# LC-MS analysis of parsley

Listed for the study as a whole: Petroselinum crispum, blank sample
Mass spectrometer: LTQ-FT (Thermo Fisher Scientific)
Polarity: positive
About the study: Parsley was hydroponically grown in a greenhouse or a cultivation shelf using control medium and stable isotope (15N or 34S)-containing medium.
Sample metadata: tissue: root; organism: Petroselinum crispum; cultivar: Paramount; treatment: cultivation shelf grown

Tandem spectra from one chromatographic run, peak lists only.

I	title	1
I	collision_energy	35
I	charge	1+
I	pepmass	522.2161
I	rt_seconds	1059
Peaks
182.0510/100 183.0551/61 394.0470/42 391.0358/11 345.0411/10
166.0158/9 353.4361/4 352.1820/3 364.2304/3

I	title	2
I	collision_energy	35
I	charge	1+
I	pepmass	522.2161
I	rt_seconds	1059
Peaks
182.0126/100 395.0887/95 165.0359/16 183.1091/8 184.0215/3
343.8836/2

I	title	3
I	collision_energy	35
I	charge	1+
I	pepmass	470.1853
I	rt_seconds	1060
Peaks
453.2155/100 425.2236/77 358.3196/45 406.1821/45 311.1595/33
276.9702/32 173.0464/32 355.9652/30 254.7575/27 338.8927/27
309.0023/25 412.6688/25 258.8132/20

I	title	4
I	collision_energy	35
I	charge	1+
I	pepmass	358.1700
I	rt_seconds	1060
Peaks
342.9819/100 324.8692/91 314.1808/44 342.3003/29 306.9313/25
297.1227/15 271.0734/14 341.3036/13 295.2780/12 300.0539/8
272.0545/7 289.2014/6 180.0290/5 268.1817/3 321.1441/3
189.8394/3 247.2445/3 225.2720/3 259.0795/2 197.9260/2
254.0962/2 240.1937/2 224.0221/2

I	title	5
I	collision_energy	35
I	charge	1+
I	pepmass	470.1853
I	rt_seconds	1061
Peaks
338.1949/100 356.5341/65 294.9958/55 261.8730/32

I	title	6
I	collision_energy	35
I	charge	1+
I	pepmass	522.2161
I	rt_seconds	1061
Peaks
182.0143/100 395.1400/84 165.0401/14 183.0423/10 183.9986/4

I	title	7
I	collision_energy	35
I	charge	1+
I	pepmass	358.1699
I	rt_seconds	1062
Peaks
324.7652/100 342.8817/98 314.1115/60 342.1123/30 198.0471/16
306.8697/15 297.1004/14 288.7302/12 337.3380/10 270.1589/10
114.8952/6 299.7817/4 256.2273/4 254.0768/4 212.0162/3
305.1931/3 243.3061/2 271.7979/2

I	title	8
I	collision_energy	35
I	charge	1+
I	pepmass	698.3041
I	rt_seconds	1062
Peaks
568.9399/100 338.9771/59

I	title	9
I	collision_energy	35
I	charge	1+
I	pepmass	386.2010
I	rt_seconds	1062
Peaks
295.0285/100 342.0342/49 182.1160/46 314.2634/41 259.1488/40
327.3139/21 324.3714/21 299.2518/21 368.4432/17 257.2979/17
234.9767/16 257.9966/16 253.9493/14

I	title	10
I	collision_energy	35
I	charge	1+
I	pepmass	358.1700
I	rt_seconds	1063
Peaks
324.8827/100 342.9158/59 314.1289/38 342.2270/32 294.2680/26
307.0930/9 295.2293/7 258.8842/6 276.8254/5 212.1835/4
250.2431/4 123.0604/4 267.1783/4 267.8171/4 145.0886/3
337.2202/3 288.7463/2 315.9247/2

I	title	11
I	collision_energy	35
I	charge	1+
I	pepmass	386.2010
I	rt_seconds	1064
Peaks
368.2257/100 182.0920/70 258.9551/35 312.2876/21 314.0853/18
369.3546/15 322.9512/14 114.9894/9

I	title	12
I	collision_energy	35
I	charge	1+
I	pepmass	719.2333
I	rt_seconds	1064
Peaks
615.1253/100 557.1392/64 395.1896/52 319.0309/52

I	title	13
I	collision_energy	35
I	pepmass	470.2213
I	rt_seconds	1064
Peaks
262.0867/100 457.3864/64 404.5635/51 338.6133/40 353.0251/30

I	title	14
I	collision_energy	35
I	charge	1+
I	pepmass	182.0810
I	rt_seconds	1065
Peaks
164.9293/100 135.9955/25

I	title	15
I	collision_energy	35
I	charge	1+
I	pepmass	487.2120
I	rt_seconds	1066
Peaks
358.1138/100 423.2969/13 359.1812/12 256.3214/10 147.0273/7
277.0844/6

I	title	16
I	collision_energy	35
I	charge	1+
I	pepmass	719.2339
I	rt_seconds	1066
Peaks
569.3898/100 658.7250/60 395.9951/57 637.1847/57

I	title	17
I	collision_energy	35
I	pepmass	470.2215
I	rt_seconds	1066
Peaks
424.0643/100 337.8952/59 340.7871/32 295.3162/23

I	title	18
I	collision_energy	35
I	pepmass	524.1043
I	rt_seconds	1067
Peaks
181.9955/100 182.9765/44 395.1588/27 164.9171/15 166.0468/7
394.1312/5

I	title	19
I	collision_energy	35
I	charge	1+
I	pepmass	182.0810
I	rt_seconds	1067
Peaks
164.9664/100 135.9863/25

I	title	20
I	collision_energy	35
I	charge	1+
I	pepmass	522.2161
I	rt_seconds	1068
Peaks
181.9831/100 165.0037/16 314.1652/3

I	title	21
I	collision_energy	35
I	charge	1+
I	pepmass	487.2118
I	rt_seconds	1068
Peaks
358.0882/100 467.3417/100 469.2820/44 147.0004/30 382.9969/30
397.0208/26 371.2809/25 395.2277/23 412.4058/23

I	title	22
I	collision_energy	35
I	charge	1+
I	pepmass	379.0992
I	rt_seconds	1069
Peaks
361.0251/100 305.3189/60 246.8870/17 361.6809/11 322.0757/8
306.0300/8 234.1311/7 335.0109/5 358.3043/5 289.1260/5
199.9998/5 182.0600/5 317.1957/5 113.0003/4 262.1340/4
301.0531/3 272.8663/2

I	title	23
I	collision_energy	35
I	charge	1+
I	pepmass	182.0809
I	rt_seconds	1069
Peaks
164.9517/100 136.0275/26

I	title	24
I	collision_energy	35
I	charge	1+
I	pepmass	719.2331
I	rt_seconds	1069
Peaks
701.0476/100 378.2415/90 576.6062/75 240.0771/70 590.1682/60
376.3245/55

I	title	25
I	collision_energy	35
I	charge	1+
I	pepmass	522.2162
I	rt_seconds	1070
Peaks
182.0036/100 165.0438/15 314.1677/2

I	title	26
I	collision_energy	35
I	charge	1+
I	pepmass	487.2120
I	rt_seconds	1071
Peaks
358.1022/100 396.8873/44 260.3280/22 382.9667/20

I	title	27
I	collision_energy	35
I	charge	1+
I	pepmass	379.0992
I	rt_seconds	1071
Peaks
360.9349/100 305.2081/74 247.0804/39 129.1111/17 317.3262/13
333.2667/12 249.0940/8 303.3026/8 203.0890/7 242.9904/7
249.9824/7 144.8950/6 186.9626/6 293.3001/6

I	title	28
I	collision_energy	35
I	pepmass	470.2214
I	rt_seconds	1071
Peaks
438.4607/100 337.9473/74 261.9368/70 424.1557/63 410.1596/52
452.1673/40 295.3639/29

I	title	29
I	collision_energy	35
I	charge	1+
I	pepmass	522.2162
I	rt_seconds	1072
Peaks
182.0894/100 183.0442/79 396.0405/69 395.0491/55 507.2663/9
164.9041/8 166.0750/7 354.1754/6 355.3879/4 460.4459/4
411.4499/2

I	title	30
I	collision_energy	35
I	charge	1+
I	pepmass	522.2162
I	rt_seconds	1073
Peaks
181.9804/100 165.0446/14 314.0439/3

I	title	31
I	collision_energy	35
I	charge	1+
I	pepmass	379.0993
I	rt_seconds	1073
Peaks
361.0215/100 305.1926/86 361.7097/34 247.0054/24 203.1276/20
332.1509/18 129.1141/15 288.9248/14 315.6984/13 333.2881/12
317.9716/10 181.0929/9 250.0950/9 334.9956/9 322.7189/9
287.2387/8 304.1549/8 275.0224/8 204.2570/6

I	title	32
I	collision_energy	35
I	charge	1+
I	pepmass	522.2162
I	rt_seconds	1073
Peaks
182.0446/100 183.1007/98 396.1396/66 395.1971/55 273.1531/10
361.9749/9 165.0876/4 303.1685/4 304.1080/4 165.9840/3
379.2066/3

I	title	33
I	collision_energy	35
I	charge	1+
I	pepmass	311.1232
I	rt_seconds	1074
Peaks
182.0005/100 265.1248/28 293.1886/17 283.1401/7 269.9152/5
130.1081/4 223.1927/2

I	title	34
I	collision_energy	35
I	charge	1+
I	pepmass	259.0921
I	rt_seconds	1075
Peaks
129.8863/100

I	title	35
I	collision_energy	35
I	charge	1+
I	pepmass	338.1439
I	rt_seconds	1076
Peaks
129.9215/100 292.0367/39 209.0742/6 276.0714/5 162.9127/3

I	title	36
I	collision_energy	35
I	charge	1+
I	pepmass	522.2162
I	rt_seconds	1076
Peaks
182.0872/100 183.0843/73 396.0827/54 395.1158/36 165.0260/18
361.8509/7 392.7160/3 378.0599/2 391.0074/2

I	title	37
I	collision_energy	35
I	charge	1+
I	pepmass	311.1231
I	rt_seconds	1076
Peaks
182.0638/100 265.1400/26 293.1404/16 269.9397/8 283.1179/6
129.9162/5 294.0162/3 267.1754/3 180.9943/2

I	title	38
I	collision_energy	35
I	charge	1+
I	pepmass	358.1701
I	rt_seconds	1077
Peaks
313.1315/100 295.9867/15 340.3284/15 314.8394/9 295.3652/8
259.7657/5 294.1800/5

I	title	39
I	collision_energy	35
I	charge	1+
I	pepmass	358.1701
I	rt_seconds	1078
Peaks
295.0235/100 340.8401/69 208.8524/13 294.2375/12 340.0885/12
226.0456/5 339.2307/4 178.8625/3 150.1535/3 312.2465/2

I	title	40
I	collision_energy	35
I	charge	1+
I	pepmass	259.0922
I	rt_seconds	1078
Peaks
129.9174/100
